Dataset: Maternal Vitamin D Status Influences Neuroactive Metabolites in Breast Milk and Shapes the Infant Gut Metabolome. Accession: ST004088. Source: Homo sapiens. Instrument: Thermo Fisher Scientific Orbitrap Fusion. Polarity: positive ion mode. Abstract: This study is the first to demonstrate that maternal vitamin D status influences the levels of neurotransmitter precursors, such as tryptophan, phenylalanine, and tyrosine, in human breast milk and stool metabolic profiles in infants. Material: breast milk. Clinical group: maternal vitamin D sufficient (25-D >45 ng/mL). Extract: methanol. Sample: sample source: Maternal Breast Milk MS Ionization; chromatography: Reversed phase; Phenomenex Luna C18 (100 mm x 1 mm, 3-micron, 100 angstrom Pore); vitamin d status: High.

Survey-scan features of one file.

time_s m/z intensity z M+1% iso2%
946 371.3457 1.4e4 - - -
946 137.0209 6.1e4 - - -
946 136.0405 1.4e4 - - -
947 229.0396 2.5e4 - - -
947 129.0547 1.0e5 - - -
947 136.0346 1.4e4 - - -
947 136.0411 1.2e4 - - -
947 136.0327 1.2e4 - - -
948 136.0244 8.9e4 1 9 -
948 288.2896 6.7e4 1 21 -
949 371.3527 1.2e4 - - -
950 230.2478 1.5e4 - - -
950 372.3027 1.4e4 - - -
952 136.0246 5.4e4 - - -
952 136.0175 3.4e4 - - -
952 165.9829 1.8e4 - - -
953 371.3007 7.5e4 1 25 -
953 178.1591 1.2e4 - - -
955 463.1228 1.2e4 - - -
956 371.2930 2.1e4 - - -
957 140.0528 1.6e4 - - -
958 371.2876 1.9e4 - - -
959 173.1648 6.5e4 1 12 -
959 123.0805 1.4e4 - - -
961 136.0245 2.7e4 - - -
962 152.9949 2.5e4 - - -
964 123.0804 1.4e4 - - -
964 304.2845 1.3e4 - - -
965 372.3024 1.9e4 - - -
965 371.2648 1.7e4 - - -
966 180.1383 1.7e4 - - -
966 312.0891 1.3e4 - - -
966 311.0813 1.2e4 - - -
967 273.0757 1.2e4 - - -
967 502.9563 4.4e4 - - -
967 526.0101 2.6e4 - - -
967 136.0757 1.5e4 - - -
968 123.0805 1.2e4 - - -
968 371.2272 2.0e4 - - -
970 371.3483 1.2e4 - - -
